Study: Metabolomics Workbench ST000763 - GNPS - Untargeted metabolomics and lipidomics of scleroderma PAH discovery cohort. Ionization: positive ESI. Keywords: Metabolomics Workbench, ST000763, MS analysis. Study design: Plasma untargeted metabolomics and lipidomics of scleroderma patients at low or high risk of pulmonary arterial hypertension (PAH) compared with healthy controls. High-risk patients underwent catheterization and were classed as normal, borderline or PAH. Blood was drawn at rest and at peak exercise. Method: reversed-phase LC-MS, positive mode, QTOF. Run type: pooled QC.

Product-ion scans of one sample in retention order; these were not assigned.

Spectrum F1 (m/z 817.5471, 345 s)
179.1059 / 5
184.0725 / 3
219.1736 / 36
235.1664 / 2
362.2751 / 1
459.2110 / 1
470.2419 / 2
518.2606 / 2
519.2496 / 1
519.2675 / 3
519.2905 / 2
632.3320 / 3
632.3692 / 1
688.3928 / 4
703.5637 / 3
718.5723 / 1
730.5262 / 1
740.4533 / 2
742.0596 / 2
744.4615 / 11
757.5261 / 3
757.5475 / 1
758.5408 / 4
758.5702 / 4
759.5264 / 1
759.5654 / 13
800.5193 / 3
817.5385 / 100

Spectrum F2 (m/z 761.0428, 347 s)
184.0750 / 16
185.0845 / 5
444.2043 / 2
502.5085 / 4
524.3181 / 4
597.4751 / 1
597.4982 / 4
632.9233 / 4
682.4358 / 5
686.2628 / 7
703.5751 / 54
761.0353 / 100

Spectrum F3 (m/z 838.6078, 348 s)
184.0727 / 12
780.5511 / 100
838.6108 / 17

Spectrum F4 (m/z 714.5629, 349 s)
184.0727 / 26
520.5081 / 2
542.4925 / 16
573.4886 / 100
666.4831 / 26
703.5790 / 43
704.5787 / 2

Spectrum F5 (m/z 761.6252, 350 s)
184.0734 / 27
703.5748 / 100

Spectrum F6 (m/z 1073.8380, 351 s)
184.0788 / 1
520.5103 / 2
692.9942 / 5
722.5484 / 12
802.5449 / 1
806.6024 / 2
865.5068 / 2
1073.8254 / 100

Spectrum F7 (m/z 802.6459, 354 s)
184.0728 / 18
219.1748 / 32
220.1777 / 14
619.4673 / 24
743.4598 / 22
744.5510 / 100
785.5228 / 8

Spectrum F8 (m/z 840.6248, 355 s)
184.0738 / 14
782.5687 / 100
840.6136 / 26

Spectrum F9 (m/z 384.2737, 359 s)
118.9220 / 75
136.9329 / 9
162.9438 / 56
222.0300 / 22
262.2584 / 100
288.9380 / 73
375.2683 / 56

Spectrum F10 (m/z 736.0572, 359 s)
184.0714 / 45
185.0736 / 17
185.0844 / 10
186.0787 / 31
187.0802 / 4
280.2616 / 4
308.2905 / 3
309.3148 / 3
520.5070 / 4
522.5291 / 34
528.5201 / 8
546.5153 / 16
551.0499 / 4
552.5355 / 54
553.5410 / 4
676.5260 / 32
706.5140 / 26
708.4541 / 16
736.0584 / 100

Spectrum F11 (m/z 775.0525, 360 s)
166.0599 / 2
184.0745 / 5
185.0798 / 2
522.5311 / 13
526.3095 / 2
528.3319 / 4
528.5266 / 5
546.5334 / 4
550.3246 / 5
599.5005 / 1
634.9457 / 5
646.9427 / 3
684.4786 / 5
708.4316 / 6
732.5539 / 1
756.5424 / 1
775.0544 / 100

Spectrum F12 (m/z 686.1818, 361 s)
207.0328 / 10
223.0644 / 15
265.0254 / 3
266.9977 / 13
281.0516 / 36
297.0815 / 8
341.0199 / 6
355.0706 / 96
371.1019 / 52
373.0853 / 3
429.0865 / 18
447.0943 / 3
669.1528 / 4
686.1815 / 100

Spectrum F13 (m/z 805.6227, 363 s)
146.9804 / 1
184.0730 / 35
185.0740 / 1
550.3320 / 1
600.5136 / 3
621.4870 / 2
622.4711 / 3
622.4943 / 4
622.5137 / 3
732.5519 / 5
746.4616 / 5
746.4902 / 2
782.5410 / 1
782.5642 / 6
804.0092 / 2
805.6124 / 100

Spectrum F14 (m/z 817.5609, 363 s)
184.0732 / 23
185.0748 / 2
628.5246 / 2
645.4777 / 13
769.4842 / 17
806.5637 / 100
807.5688 / 15
808.5775 / 7
809.5740 / 3
810.5839 / 2
810.6089 / 3

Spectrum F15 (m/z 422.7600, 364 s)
86.1047 / 3
152.0079 / 3
163.0160 / 3
179.0350 / 2
295.1944 / 2
367.1962 / 100
419.2479 / 3
419.2641 / 5
422.7625 / 28

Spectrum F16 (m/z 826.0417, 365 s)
184.0726 / 6
367.1926 / 2
419.2523 / 1
478.3325 / 14
479.3311 / 3
479.3593 / 1
533.2970 / 2
550.2836 / 1
550.3293 / 16
551.3339 / 6
569.8051 / 2
623.4980 / 4
623.5185 / 2
624.5034 / 2
661.4277 / 2
661.9202 / 2
697.9116 / 2
697.9352 / 2
712.2655 / 2
785.4236 / 1
785.4498 / 2
785.4713 / 2
786.4518 / 2
806.5749 / 9
807.5704 / 2
808.5988 / 1
823.4151 / 1
826.0455 / 100

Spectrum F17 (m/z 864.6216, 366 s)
184.0738 / 14
806.5698 / 100
864.6235 / 17

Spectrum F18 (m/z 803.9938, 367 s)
124.9999 / 4
146.9857 / 3
184.0741 / 100
185.0786 / 13
603.5253 / 4
603.5479 / 3
621.4819 / 40
717.5712 / 3
745.4774 / 56
782.5693 / 92
783.5705 / 78
784.5807 / 19
801.5418 / 2

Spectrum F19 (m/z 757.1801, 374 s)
124.9959 / 2
184.0746 / 100
185.0710 / 6
496.3384 / 4
732.6075 / 7

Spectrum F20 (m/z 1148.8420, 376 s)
184.0733 / 13
575.5054 / 3
597.4727 / 3
597.4943 / 5
598.4816 / 5
721.4558 / 6
721.4761 / 3
721.4999 / 4
722.4943 / 2
758.5713 / 77
759.5724 / 32
780.5524 / 100
781.5576 / 56
784.5798 / 3
808.5913 / 4
1148.8287 / 61

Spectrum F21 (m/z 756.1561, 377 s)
104.1085 / 2
124.9983 / 3
184.0514 / 2
184.0743 / 100
185.0769 / 10

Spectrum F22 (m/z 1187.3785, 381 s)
184.0751 / 12
185.0778 / 3
623.5042 / 11
747.4904 / 6
747.6032 / 3
748.5247 / 3
758.5477 / 3
759.5812 / 2
781.5594 / 3
782.5593 / 6
782.5812 / 3
784.5885 / 73
785.5728 / 7
785.6021 / 5
786.6060 / 2
805.5672 / 3
806.5619 / 100
807.5577 / 16
807.5854 / 11
808.5640 / 9
808.5946 / 4
808.6206 / 2
809.5642 / 3
809.5925 / 8
810.5482 / 2
830.5648 / 4
831.5683 / 7
832.5880 / 4

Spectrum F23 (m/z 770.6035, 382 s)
184.0757 / 10
579.5406 / 14
580.5406 / 19
581.5438 / 100
753.5568 / 10

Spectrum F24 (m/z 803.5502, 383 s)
162.9503 / 1
184.0741 / 5
185.0735 / 2
219.1857 / 1
220.1815 / 2
319.1955 / 1
478.3329 / 5
478.3522 / 2
502.3356 / 6
503.3023 / 1
503.3467 / 3
504.3415 / 2
505.3452 / 2
528.3515 / 11
575.5092 / 3
601.5007 / 3
601.5262 / 6
662.4203 / 2
664.2805 / 2
675.4191 / 2
675.4584 / 2
716.5351 / 3
784.5763 / 3
785.5787 / 3
803.5618 / 100

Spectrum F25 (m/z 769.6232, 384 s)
184.0730 / 25
185.0755 / 3
579.5349 / 9
580.5376 / 100
626.5189 / 5
627.5270 / 5
628.5276 / 28
752.5547 / 6

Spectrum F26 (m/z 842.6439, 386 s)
184.0725 / 14
784.5837 / 100
842.6361 / 19

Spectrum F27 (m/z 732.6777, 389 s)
125.0001 / 4
184.0735 / 100
185.0766 / 27
714.5982 / 7
730.2776 / 2

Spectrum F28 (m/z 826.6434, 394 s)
184.0740 / 14
768.5907 / 100
826.6340 / 28

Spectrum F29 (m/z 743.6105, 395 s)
184.0738 / 100
185.0763 / 19
503.3294 / 3
601.5204 / 4
602.5222 / 49
741.2009 / 3

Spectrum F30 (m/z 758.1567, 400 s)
124.9999 / 3
184.0735 / 100
739.6148 / 3

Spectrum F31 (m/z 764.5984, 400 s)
184.0734 / 11
185.0768 / 5
186.0778 / 5
187.0806 / 1
579.5357 / 20
762.1373 / 1
764.5958 / 100

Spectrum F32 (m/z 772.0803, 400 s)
124.9990 / 4
146.9828 / 2
184.0730 / 100
185.0748 / 11
577.5215 / 3
599.4993 / 6
600.5069 / 4
723.4969 / 9
724.4874 / 3
724.5099 / 3
760.5881 / 38
761.5895 / 34
762.5995 / 2
772.0799 / 13

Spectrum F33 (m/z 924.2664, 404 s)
207.0283 / 1
223.0620 / 4
223.0773 / 1
267.0007 / 5
281.0545 / 8
295.0960 / 1
341.0184 / 13
355.0714 / 37
371.1004 / 28
415.0429 / 2
429.0907 / 32
445.1201 / 23
503.1032 / 4
519.1379 / 6
577.1161 / 1
593.1622 / 1
651.1353 / 3
651.1605 / 1
783.5757 / 1
836.5877 / 5
836.6295 / 3
837.6057 / 3
889.2047 / 4
889.2330 / 9
889.2538 / 2
924.2732 / 100

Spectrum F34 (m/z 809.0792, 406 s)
125.0005 / 4
146.9815 / 3
184.0738 / 100
185.0737 / 3
603.5374 / 10
625.5211 / 22
626.5176 / 2
749.5104 / 22
750.5071 / 4
786.5923 / 14
787.6029 / 4
787.6228 / 3
788.6086 / 8
791.6529 / 5
807.0197 / 4
809.0713 / 4

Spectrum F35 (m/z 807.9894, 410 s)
146.9825 / 3
184.0729 / 88
185.0758 / 6
506.3537 / 3
625.4821 / 4
625.5125 / 45
651.5507 / 6
749.5105 / 58
786.6013 / 80
786.6523 / 7
787.6053 / 100
788.6080 / 24
805.9740 / 4

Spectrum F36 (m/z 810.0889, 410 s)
125.0001 / 2
184.0738 / 100
626.5192 / 2
808.0191 / 3

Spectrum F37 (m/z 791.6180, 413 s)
184.0746 / 9
185.0785 / 4
186.0770 / 4
187.0794 / 1
187.0845 / 1
341.3084 / 1
606.5416 / 1
606.5684 / 2
628.5408 / 1
650.5287 / 8
651.5029 / 1
732.5253 / 1
748.5068 / 6
774.5898 / 1
786.5858 / 3
789.6249 / 1
791.6161 / 100

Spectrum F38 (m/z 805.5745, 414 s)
184.0737 / 5
185.0755 / 3
502.3239 / 11
506.3348 / 1
506.3618 / 5
603.5307 / 3
603.5541 / 1
604.5411 / 1
606.5486 / 1
663.4309 / 4
718.5522 / 1
746.4755 / 2
746.5222 / 3
761.4164 / 1
765.4565 / 2
786.6094 / 2
805.5746 / 100

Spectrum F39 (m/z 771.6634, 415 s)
184.0736 / 100
185.0766 / 2
342.3101 / 4
343.3115 / 3
628.5368 / 17
629.5421 / 14
630.5441 / 80
753.6275 / 3

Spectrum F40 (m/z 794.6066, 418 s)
184.0737 / 15
653.5519 / 44
794.5986 / 100

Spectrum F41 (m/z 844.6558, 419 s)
184.0735 / 14
604.5383 / 3
745.5597 / 3
786.6014 / 100

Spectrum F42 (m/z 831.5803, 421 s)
184.0728 / 4
345.2121 / 1
469.2710 / 1
506.2772 / 1
506.3610 / 11
517.3207 / 2
528.3462 / 12
547.3307 / 1
603.5308 / 2
629.5517 / 4
648.5602 / 1
648.5822 / 1
678.4625 / 1
689.4566 / 3
690.2968 / 2
744.5735 / 1
772.4943 / 1
772.5647 / 2
791.4715 / 1
791.4896 / 1
812.6251 / 2
813.6240 / 1
814.5656 / 1
831.5894 / 100

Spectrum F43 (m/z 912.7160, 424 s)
184.0734 / 16
793.4916 / 3
812.6162 / 73
813.6162 / 100
852.5600 / 6
868.5579 / 3

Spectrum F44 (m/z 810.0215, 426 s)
125.0005 / 6
146.9833 / 3
184.0727 / 100
185.0790 / 4
604.5362 / 6
625.5212 / 4
626.5095 / 13
626.5363 / 9
626.5912 / 4
749.5314 / 3
750.4948 / 8
750.5212 / 17
750.5607 / 4
760.6543 / 5
784.5593 / 9
807.0205 / 6

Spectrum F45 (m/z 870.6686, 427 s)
184.0728 / 13
812.6151 / 100

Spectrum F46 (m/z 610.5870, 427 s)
59.0622 / 10
110.1138 / 3
265.2423 / 2
312.2697 / 11
313.2645 / 8
338.2812 / 8
339.2711 / 2
339.2919 / 2
369.3636 / 4
534.5158 / 4
573.4943 / 12
575.4924 / 100
593.5048 / 8
610.5914 / 83

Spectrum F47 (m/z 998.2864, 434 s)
147.0673 / 2
207.0335 / 2
223.0546 / 2
267.0010 / 5
281.0477 / 12
297.0768 / 7
341.0095 / 3
355.0708 / 34
371.1022 / 28
429.0812 / 20
429.0999 / 10
445.1182 / 18
503.1038 / 21
519.1362 / 4
519.1667 / 1
593.1588 / 4
963.2609 / 5
998.2863 / 100

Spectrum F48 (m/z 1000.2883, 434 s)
221.0838 / 2
266.9948 / 3
268.9916 / 2
281.0508 / 6
282.0504 / 4
297.0986 / 3
341.0226 / 4
342.0242 / 2
355.0697 / 20
356.0569 / 8
357.0635 / 7
357.0796 / 2
371.0925 / 9
371.1077 / 5
372.1122 / 5
373.1134 / 3
429.0770 / 2
429.1091 / 4
430.0978 / 9
431.0791 / 2
445.1089 / 18
446.1507 / 2
447.1201 / 4
505.1134 / 8
605.2977 / 5
790.5049 / 3
965.2674 / 28
1000.2868 / 100

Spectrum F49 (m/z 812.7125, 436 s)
86.0985 / 2
125.0010 / 6
184.0738 / 100
185.0768 / 33
794.6609 / 13
810.0778 / 5

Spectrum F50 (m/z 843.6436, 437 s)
184.0742 / 28
185.0766 / 2
785.6564 / 100
786.5927 / 5
787.6023 / 42

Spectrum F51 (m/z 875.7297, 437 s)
184.0742 / 14
788.6163 / 100
